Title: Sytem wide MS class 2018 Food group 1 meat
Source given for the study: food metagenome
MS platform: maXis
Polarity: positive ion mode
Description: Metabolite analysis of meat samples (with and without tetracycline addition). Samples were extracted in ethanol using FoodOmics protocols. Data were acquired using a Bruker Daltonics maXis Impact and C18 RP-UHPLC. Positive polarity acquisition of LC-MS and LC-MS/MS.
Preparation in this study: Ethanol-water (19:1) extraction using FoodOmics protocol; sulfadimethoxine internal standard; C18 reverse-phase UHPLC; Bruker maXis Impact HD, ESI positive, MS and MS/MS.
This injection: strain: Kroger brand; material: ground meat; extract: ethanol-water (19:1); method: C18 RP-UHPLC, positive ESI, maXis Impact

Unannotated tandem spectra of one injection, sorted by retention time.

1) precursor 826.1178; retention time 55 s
VS (over 50%) at m/z 622.0294.
S (15 to 50%) at m/z 188.0708 205.0966 623.0300.
M (4 to 15%) at m/z 189.0733 203.0498.
W (up to 4%) at m/z 146.0582 206.0962 624.0383 644.0173.

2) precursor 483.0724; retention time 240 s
VS (over 50%) at m/z 325.9518 347.0567 483.0731.
S (15 to 50%) at m/z 291.0081 332.0349 348.0623 349.0497 383.0079 426.0153.
M (4 to 15%) at m/z 246.9918 304.0354 308.0049 323.9551 326.9615 427.0164 450.0372 465.0594 481.0738.

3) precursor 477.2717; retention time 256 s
VS (over 50%) at m/z 477.2716.
S (15 to 50%) at m/z 170.0912 241.1297.
M (4 to 15%) at m/z 139.0743 171.0943 195.1414 197.1403 433.2772.

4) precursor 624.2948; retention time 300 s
VS (over 50%) at m/z 622.0289.
M (4 to 15%) at m/z 477.9886 540.0068.
W (up to 4%) at m/z 393.9702 475.9939 558.0172.

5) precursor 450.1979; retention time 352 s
VS (over 50%) at m/z 266.0487 290.1194 362.1420.
S (15 to 50%) at m/z 153.0393 240.0320 280.0631 292.0652 336.1231 363.1421 390.1888 408.1496.
M (4 to 15%) at m/z 188.1437 281.0703 291.1246 293.0669 294.0610 316.1342 390.1343.

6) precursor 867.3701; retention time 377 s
VS (over 50%) at m/z 453.1671.
S (15 to 50%) at m/z 454.1700 455.1733.
M (4 to 15%) at m/z 437.1990.

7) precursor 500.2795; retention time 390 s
VS (over 50%) at m/z 241.1300.
S (15 to 50%) at m/z 170.0933 197.1398 224.1046.
M (4 to 15%) at m/z 109.0742 153.0641 168.1110 171.0972 242.1311.

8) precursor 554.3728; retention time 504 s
VS (over 50%) at m/z 554.3734.
M (4 to 15%) at m/z 373.2117.
W (up to 4%) at m/z 340.3180.

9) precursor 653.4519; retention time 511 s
VS (over 50%) at m/z 349.2125.
S (15 to 50%) at m/z 325.2098 350.2159.
W (up to 4%) at m/z 351.2138 353.2655.

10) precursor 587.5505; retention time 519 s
VS (over 50%) at m/z 587.5508.
S (15 to 50%) at m/z 584.3990.
M (4 to 15%) at m/z 558.0119 583.8978 584.9026.
W (up to 4%) at m/z 325.2152.

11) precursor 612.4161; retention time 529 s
VS (over 50%) at m/z 612.4166.
M (4 to 15%) at m/z 351.2322.

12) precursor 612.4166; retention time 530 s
VS (over 50%) at m/z 612.4170.
M (4 to 15%) at m/z 301.2088.

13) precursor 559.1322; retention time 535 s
VS (over 50%) at m/z 301.2119 559.1323.
M (4 to 15%) at m/z 227.0388 302.2118.

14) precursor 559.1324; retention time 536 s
VS (over 50%) at m/z 559.1306.
M (4 to 15%) at m/z 128.9541 301.2116 377.2401.

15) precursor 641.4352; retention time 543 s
VS (over 50%) at m/z 641.4365.
W (up to 4%) at m/z 96.0870.

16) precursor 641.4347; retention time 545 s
VS (over 50%) at m/z 641.4351.

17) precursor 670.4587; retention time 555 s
VS (over 50%) at m/z 670.4572 670.9561.

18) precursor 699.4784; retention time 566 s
VS (over 50%) at m/z 699.4789.

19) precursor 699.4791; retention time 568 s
VS (over 50%) at m/z 699.4800.
M (4 to 15%) at m/z 329.2436.

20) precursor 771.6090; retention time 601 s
VS (over 50%) at m/z 184.0738.
M (4 to 15%) at m/z 146.9820 185.0754 709.5082 768.5818 771.6105.
W (up to 4%) at m/z 226.9527 280.2709 708.5107 769.5910.

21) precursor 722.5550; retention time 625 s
VS (over 50%) at m/z 722.5592.
M (4 to 15%) at m/z 184.0728 184.8908 216.9215 226.9523 719.4916.

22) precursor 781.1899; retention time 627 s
VS (over 50%) at m/z 781.1903.
W (up to 4%) at m/z 184.0747.

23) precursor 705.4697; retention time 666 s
VS (over 50%) at m/z 637.4835.
S (15 to 50%) at m/z 638.4819.
M (4 to 15%) at m/z 200.9525 226.9524 639.4926.
W (up to 4%) at m/z 90.9764 158.9568 216.9233 317.8853 323.1954.

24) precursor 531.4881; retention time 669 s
VS (over 50%) at m/z 531.4879.
M (4 to 15%) at m/z 90.9765 158.9622 226.9507.
W (up to 4%) at m/z 200.9526.

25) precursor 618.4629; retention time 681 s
VS (over 50%) at m/z 560.5009.
S (15 to 50%) at m/z 477.9938 540.0053 561.5068 615.5932.
M (4 to 15%) at m/z 80.9476 158.9640 216.9242 289.9448 393.9742 475.9899 558.0200 616.5851.

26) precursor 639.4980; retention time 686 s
VS (over 50%) at m/z 639.4959.
M (4 to 15%) at m/z 638.0918.

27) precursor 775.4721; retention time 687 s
VS (over 50%) at m/z 639.4968.
S (15 to 50%) at m/z 640.5012.
M (4 to 15%) at m/z 641.5002.
W (up to 4%) at m/z 158.9650.

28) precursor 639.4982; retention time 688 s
VS (over 50%) at m/z 639.4977.
W (up to 4%) at m/z 638.0834 638.4251 639.4254.

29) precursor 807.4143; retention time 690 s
VS (over 50%) at m/z 639.4979.
S (15 to 50%) at m/z 640.5001.
M (4 to 15%) at m/z 173.9924 216.0003 641.5071.

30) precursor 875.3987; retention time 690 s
VS (over 50%) at m/z 639.5004.
S (15 to 50%) at m/z 640.5013.
M (4 to 15%) at m/z 216.9210 641.5082 642.5248.

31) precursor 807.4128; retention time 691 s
VS (over 50%) at m/z 639.5001.
S (15 to 50%) at m/z 640.5029.
M (4 to 15%) at m/z 641.5058.

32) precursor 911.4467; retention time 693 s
VS (over 50%) at m/z 226.9520.
S (15 to 50%) at m/z 158.9645 639.4911.
M (4 to 15%) at m/z 90.9761 294.9393 295.9021 640.5034 851.7187 909.6556.

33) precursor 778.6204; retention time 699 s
VS (over 50%) at m/z 778.6182.
M (4 to 15%) at m/z 200.9485 639.5087 640.4943.
W (up to 4%) at m/z 647.0364.

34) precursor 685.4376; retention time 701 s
VS (over 50%) at m/z 685.4382.

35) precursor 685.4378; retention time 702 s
VS (over 50%) at m/z 685.4375.

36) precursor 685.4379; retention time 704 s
VS (over 50%) at m/z 685.4376.

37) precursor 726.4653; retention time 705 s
VS (over 50%) at m/z 685.4378.
S (15 to 50%) at m/z 686.4409.
M (4 to 15%) at m/z 687.4427.

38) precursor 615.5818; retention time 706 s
VS (over 50%) at m/z 615.5837.
W (up to 4%) at m/z 216.9208.

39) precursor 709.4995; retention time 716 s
VS (over 50%) at m/z 641.5132 642.5163.
M (4 to 15%) at m/z 643.5211.
W (up to 4%) at m/z 705.8021 706.4742.

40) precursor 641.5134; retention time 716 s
VS (over 50%) at m/z 641.5143.
M (4 to 15%) at m/z 641.3398.

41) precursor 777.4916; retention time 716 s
VS (over 50%) at m/z 641.5130.
S (15 to 50%) at m/z 642.5165.
M (4 to 15%) at m/z 643.5206.
W (up to 4%) at m/z 90.9768 644.5228.

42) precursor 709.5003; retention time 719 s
VS (over 50%) at m/z 641.5135.
S (15 to 50%) at m/z 642.5168.
M (4 to 15%) at m/z 643.5171.

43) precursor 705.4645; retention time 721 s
VS (over 50%) at m/z 641.5125.
S (15 to 50%) at m/z 642.5131 705.4688.

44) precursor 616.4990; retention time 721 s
VS (over 50%) at m/z 616.5004.
M (4 to 15%) at m/z 303.2312 313.2711 359.2545 540.0105.

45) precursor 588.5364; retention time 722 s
VS (over 50%) at m/z 588.5349.
W (up to 4%) at m/z 586.5377.

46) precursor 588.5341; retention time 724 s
VS (over 50%) at m/z 588.5351.
S (15 to 50%) at m/z 587.5486.
W (up to 4%) at m/z 587.4612.

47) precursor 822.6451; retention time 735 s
VS (over 50%) at m/z 822.6472.
W (up to 4%) at m/z 216.9209.

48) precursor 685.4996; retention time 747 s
VS (over 50%) at m/z 617.5150.
S (15 to 50%) at m/z 618.5204.

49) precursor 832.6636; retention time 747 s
VS (over 50%) at m/z 832.6639.
M (4 to 15%) at m/z 226.9534.

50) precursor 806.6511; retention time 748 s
VS (over 50%) at m/z 806.6483.
M (4 to 15%) at m/z 264.2686.

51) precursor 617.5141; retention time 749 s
VS (over 50%) at m/z 617.5146.
S (15 to 50%) at m/z 540.0065 558.0159 615.5810.

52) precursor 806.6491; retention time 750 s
VS (over 50%) at m/z 806.6494.
W (up to 4%) at m/z 173.9878 216.0005 264.2688.

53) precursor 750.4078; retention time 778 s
VS (over 50%) at m/z 709.3804.
S (15 to 50%) at m/z 710.3818 711.3778 712.3824.
W (up to 4%) at m/z 616.5670 713.3912.

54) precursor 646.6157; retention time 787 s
VS (over 50%) at m/z 264.2695.
S (15 to 50%) at m/z 265.2720.
M (4 to 15%) at m/z 252.2665 252.8760 266.2785 282.2751 587.5466.
